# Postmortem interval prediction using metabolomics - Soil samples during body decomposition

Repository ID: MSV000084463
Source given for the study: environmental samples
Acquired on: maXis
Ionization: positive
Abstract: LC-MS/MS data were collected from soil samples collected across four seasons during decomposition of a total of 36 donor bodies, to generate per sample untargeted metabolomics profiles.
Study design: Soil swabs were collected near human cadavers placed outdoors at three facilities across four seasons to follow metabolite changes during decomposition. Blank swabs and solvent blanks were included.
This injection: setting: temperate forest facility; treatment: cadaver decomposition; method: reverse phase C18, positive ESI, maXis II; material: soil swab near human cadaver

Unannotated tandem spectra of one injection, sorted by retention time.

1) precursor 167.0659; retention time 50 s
84.959|18; 93.033|5; 107.049|15; 124.091|12; 124.992|10; 143.996|30; 161.993|4; 162.016|16; 164.010|12; 167.065|100

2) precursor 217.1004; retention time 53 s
105.037|2; 135.066|4; 136.950|3; 140.921|6; 169.012|6; 173.045|5; 187.105|7; 191.061|5; 196.987|7; 197.990|7; 198.020|4; 207.034|4; 214.972|4; 215.017|5; 217.103|100

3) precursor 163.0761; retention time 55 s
79.262|5; 105.038|32; 163.072|100

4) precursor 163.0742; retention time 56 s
105.035|100; 121.975|32

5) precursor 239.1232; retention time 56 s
153.029|10; 163.040|10; 163.075|100; 181.039|8; 221.148|7; 235.049|7

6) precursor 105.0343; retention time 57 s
105.004|18; 105.036|100; 105.074|15; 105.101|12

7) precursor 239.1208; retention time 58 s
95.048|10; 163.074|100; 164.084|17; 221.116|15; 229.068|14

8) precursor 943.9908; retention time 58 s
183.065|3; 337.092|4; 359.916|5; 360.898|5; 445.193|4; 506.986|4; 511.062|4; 516.502|7; 526.179|3; 565.918|3; 637.353|5; 677.983|4; 807.116|5; 838.276|2; 849.006|2; 920.826|2; 943.997|100

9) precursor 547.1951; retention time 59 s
163.080|2; 233.002|2; 233.079|13; 234.070|2; 247.936|3; 253.032|2; 289.105|2; 336.955|2; 336.993|2; 337.040|11; 337.102|100; 337.393|2; 338.001|2; 338.103|16; 340.118|3; 342.006|2; 357.250|2; 365.113|4

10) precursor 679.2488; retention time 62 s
163.057|2; 164.079|2; 255.057|2; 309.151|3; 336.999|4; 337.104|48; 338.017|2; 338.105|12; 339.115|6; 351.907|2; 364.988|3; 365.019|3; 365.049|3; 365.133|100; 365.272|2; 366.142|20; 367.180|2; 398.065|2

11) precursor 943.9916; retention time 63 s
231.024|4; 384.140|8; 426.447|8; 480.958|5; 493.117|6; 507.097|6; 528.890|4; 563.903|3; 566.142|4; 567.940|3; 643.124|4; 677.966|3; 677.993|3; 743.863|5; 786.851|4; 790.003|5; 826.779|5; 943.988|100

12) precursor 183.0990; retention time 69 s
103.075|15; 108.946|12; 121.988|15; 123.068|18; 123.084|14; 141.925|12; 141.995|4; 159.970|15; 167.069|4; 177.981|30; 183.096|100

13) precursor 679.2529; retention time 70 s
185.111|2; 299.173|3; 331.198|2; 336.998|2; 337.104|46; 338.108|7; 339.120|3; 361.201|2; 365.061|8; 365.133|100; 365.230|3; 366.015|2; 366.059|2; 366.076|3; 366.139|27; 367.141|7; 422.104|2; 467.063|2

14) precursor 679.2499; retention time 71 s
260.055|2; 304.868|2; 326.217|2; 336.996|2; 337.030|3; 337.100|47; 338.086|5; 338.114|9; 339.116|1; 365.134|100; 366.072|2; 366.138|23; 367.125|4; 368.127|4; 379.154|2; 442.915|2; 623.018|1; 676.014|2

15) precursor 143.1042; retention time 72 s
107.085|27; 113.965|100; 125.088|87; 125.099|96

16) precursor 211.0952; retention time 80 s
105.016|21; 105.036|48; 106.044|13; 135.075|5; 143.999|18; 149.057|100; 150.032|22; 150.053|15; 165.133|4; 175.041|15; 177.097|23

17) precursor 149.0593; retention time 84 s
84.949|5; 105.036|25; 131.053|4; 132.009|7; 149.057|100

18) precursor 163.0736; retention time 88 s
105.036|100; 145.019|61

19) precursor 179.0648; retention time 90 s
112.986|32; 141.102|16; 143.111|25; 179.065|100

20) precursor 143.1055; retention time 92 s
91.952|17; 98.069|20; 113.955|23; 125.065|17; 125.101|38; 130.960|15; 143.102|100

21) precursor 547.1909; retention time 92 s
160.986|4; 177.051|4; 231.062|5; 233.014|7; 233.050|4; 233.076|24; 267.045|3; 268.055|4; 336.898|4; 336.982|8; 337.104|100; 338.054|6; 338.098|28; 339.108|10; 359.155|5; 365.129|9; 389.137|4; 409.023|4

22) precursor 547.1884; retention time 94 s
149.060|3; 178.945|3; 233.028|2; 233.072|15; 336.981|2; 337.104|100; 337.208|2; 338.049|6; 338.099|14; 339.119|4; 339.206|3; 357.192|2; 365.138|2; 387.049|3; 407.065|5; 449.143|2; 462.140|3; 503.242|2

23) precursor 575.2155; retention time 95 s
225.083|9; 233.080|19; 261.090|26; 262.112|8; 311.197|12; 321.206|8; 333.116|7; 336.973|7; 337.102|88; 338.054|7; 338.083|12; 338.105|22; 339.107|8; 365.137|100; 366.137|24; 367.124|10; 403.017|8; 451.091|7

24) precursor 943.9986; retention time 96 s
399.100|4; 435.137|7; 480.351|4; 493.153|4; 503.922|2; 526.188|4; 545.976|4; 677.968|4; 679.014|3; 688.397|5; 758.013|2; 785.422|4; 854.942|2; 912.216|6; 922.024|5; 937.265|2; 941.080|2; 944.004|100

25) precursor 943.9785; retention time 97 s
181.086|7; 211.112|12; 285.087|12; 285.329|6; 333.193|8; 337.117|11; 424.494|14; 480.486|10; 503.071|7; 545.963|8; 599.999|7; 607.642|7; 644.076|9; 644.852|10; 657.851|7; 789.964|9; 858.066|6; 943.983|100

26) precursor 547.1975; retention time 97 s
133.977|4; 233.038|3; 233.084|12; 234.001|3; 261.089|2; 271.070|2; 285.124|3; 327.081|2; 336.982|2; 337.102|100; 338.110|20; 339.118|5; 342.926|2; 344.980|2; 357.166|2; 365.121|3; 407.055|3; 434.932|3

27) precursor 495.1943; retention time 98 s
173.062|4; 181.039|3; 181.079|3; 207.048|4; 232.995|2; 262.111|2; 302.965|4; 336.991|3; 337.048|12; 337.099|100; 337.155|2; 338.100|19; 339.115|6; 339.863|2; 365.105|1; 366.127|4; 450.232|2; 451.147|2

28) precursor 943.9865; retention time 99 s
310.991|8; 313.975|8; 337.096|6; 397.018|3; 459.091|6; 507.087|2; 577.055|5; 623.035|4; 626.898|4; 653.955|4; 663.344|5; 683.057|6; 698.101|4; 751.104|5; 789.958|4; 873.056|7; 884.319|6; 943.991|100

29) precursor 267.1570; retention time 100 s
173.993|5; 181.068|20; 209.077|12; 227.042|18; 265.108|14; 267.159|100

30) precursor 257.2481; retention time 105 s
103.071|22; 124.104|18; 128.169|6; 176.125|13; 238.111|15; 239.115|10; 239.149|22; 247.045|10; 255.211|13; 257.251|100

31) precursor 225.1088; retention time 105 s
179.104|100

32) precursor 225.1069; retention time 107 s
105.034|80; 109.100|66; 158.017|70; 179.133|51; 202.994|100; 207.108|93

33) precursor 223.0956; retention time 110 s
85.103|100; 133.081|50; 177.052|94; 203.183|87; 206.071|78; 216.947|63

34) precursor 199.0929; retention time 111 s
95.053|15; 105.009|11; 109.108|13; 181.073|7; 183.072|9; 183.096|15; 199.092|100

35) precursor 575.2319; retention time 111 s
178.993|7; 233.080|7; 247.036|7; 257.134|6; 261.079|9; 261.111|47; 262.115|6; 284.133|6; 290.943|9; 291.060|7; 337.102|92; 338.111|14; 339.049|6; 365.027|14; 365.129|100; 366.139|18; 373.051|8; 445.115|13

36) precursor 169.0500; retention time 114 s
109.034|48; 110.994|32; 125.103|21; 141.052|100; 144.957|50; 163.010|61

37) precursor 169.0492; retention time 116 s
109.034|13; 141.060|18; 151.079|4; 169.047|100

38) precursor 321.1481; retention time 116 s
89.010|13; 139.025|26; 145.086|23; 177.023|29; 191.066|19; 201.118|21; 210.968|17; 235.001|12; 248.116|10; 253.164|13; 303.133|52; 304.129|13; 319.114|15; 319.139|25; 319.225|45; 321.152|100

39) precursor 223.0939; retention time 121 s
121.089|87; 123.045|100; 127.074|96; 143.061|46; 149.062|56; 181.080|57; 188.118|94; 205.080|47; 207.055|84; 207.138|90

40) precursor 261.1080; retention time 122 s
128.917|2; 167.075|6; 183.092|10; 187.095|6; 195.102|7; 215.058|7; 242.176|8; 261.105|100

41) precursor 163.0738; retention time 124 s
105.010|100; 105.036|96; 121.973|40; 135.946|30

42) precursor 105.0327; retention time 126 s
88.013|17; 105.030|100

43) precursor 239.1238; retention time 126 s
105.035|17; 117.091|23; 134.053|13; 163.007|13; 163.078|100; 163.137|13; 164.074|17; 171.094|16; 185.113|12; 208.996|13; 221.081|5; 223.076|13

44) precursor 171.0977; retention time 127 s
93.033|27; 149.027|38; 150.012|100; 153.088|43

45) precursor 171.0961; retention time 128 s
97.103|10; 102.965|13; 109.103|11; 113.050|11; 119.078|11; 125.099|8; 144.003|5; 150.018|12; 171.099|100

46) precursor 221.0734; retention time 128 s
105.029|10; 185.118|9; 197.008|9; 215.019|13; 217.070|13; 221.073|100

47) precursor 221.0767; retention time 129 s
99.046|7; 143.065|4; 173.977|5; 175.142|2; 185.089|5; 187.137|8; 196.998|6; 202.981|10; 204.125|7; 212.073|9; 216.983|6; 221.073|100

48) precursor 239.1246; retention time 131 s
85.104|32; 97.095|20; 105.030|40; 139.840|7; 141.059|20; 163.070|100; 164.050|11; 176.985|19; 181.037|13; 192.060|23; 195.021|27; 195.173|25; 215.015|23; 219.011|25; 221.033|18; 221.073|16; 223.079|15; 235.033|15

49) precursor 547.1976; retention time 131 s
197.090|3; 211.039|4; 231.069|3; 233.078|12; 234.057|5; 261.030|3; 261.105|4; 283.091|4; 299.095|4; 311.051|3; 337.101|100; 338.024|3; 338.096|17; 339.117|6; 364.171|4; 365.132|3; 413.862|3; 545.164|3

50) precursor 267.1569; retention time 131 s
99.106|53; 113.064|100; 120.981|42; 125.043|34; 125.098|53; 133.056|51; 144.116|43; 161.062|36; 173.122|40; 179.028|57; 185.084|42; 193.038|44; 197.069|37; 225.043|50; 245.021|43; 249.117|37; 250.115|38; 265.237|98

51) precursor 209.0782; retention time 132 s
105.031|12; 106.025|6; 131.078|5; 145.022|3; 148.985|2; 149.059|7; 149.093|4; 163.012|6; 163.079|5; 166.047|7; 177.045|4; 193.077|7; 194.055|4; 201.048|5; 209.077|100

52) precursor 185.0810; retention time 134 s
112.979|27; 123.108|36; 125.078|24; 138.096|47; 139.071|51; 139.105|31; 151.074|100; 153.054|28; 153.149|14; 154.054|59; 160.965|30; 163.120|71; 167.000|32; 167.070|27; 167.111|99; 170.049|25

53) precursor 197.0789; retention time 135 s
121.029|48; 125.056|73; 135.075|37; 151.034|46; 151.065|39; 179.055|38; 181.098|62; 181.125|47; 182.057|100

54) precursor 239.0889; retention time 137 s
95.085|10; 123.072|7; 141.081|8; 141.158|8; 163.076|75; 165.069|5; 177.095|9; 181.041|9; 195.139|7; 199.929|10; 205.073|18; 205.099|6; 215.033|5; 223.167|5; 239.089|100

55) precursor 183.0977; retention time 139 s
85.098|15; 97.965|20; 107.954|14; 125.022|18; 125.059|11; 141.945|16; 159.957|15; 165.074|11; 165.091|32; 165.118|18; 167.047|15; 179.981|12; 183.098|100

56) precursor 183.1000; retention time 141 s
97.971|27; 123.075|12; 126.991|15; 127.076|11; 137.099|24; 138.077|30; 149.100|13; 155.104|22; 159.952|24; 159.971|36; 165.097|38; 177.973|21; 178.979|29; 183.099|100

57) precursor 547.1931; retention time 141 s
105.072|3; 170.084|3; 215.128|3; 233.052|7; 233.078|13; 234.092|3; 235.083|3; 251.056|3; 265.155|3; 287.083|3; 310.979|4; 337.104|100; 338.044|8; 338.106|20; 339.122|5; 339.224|3; 365.136|5; 389.111|3

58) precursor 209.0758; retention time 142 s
94.878|5; 121.073|5; 149.063|24; 151.094|10; 191.105|7; 209.078|100

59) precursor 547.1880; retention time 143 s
209.079|5; 233.078|16; 234.085|6; 236.095|3; 252.132|3; 253.085|3; 287.076|3; 289.151|3; 337.045|3; 337.101|100; 338.097|22; 339.074|4; 339.107|6; 365.019|3; 365.115|4; 383.109|3; 509.127|3; 526.996|3

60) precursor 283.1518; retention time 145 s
83.082|3; 135.117|3; 137.129|3; 157.118|4; 165.163|4; 167.070|4; 181.041|4; 182.138|4; 193.092|4; 231.103|4; 249.104|5; 262.026|6; 265.106|6; 265.139|10; 265.253|3; 281.109|3; 281.135|6; 283.149|100
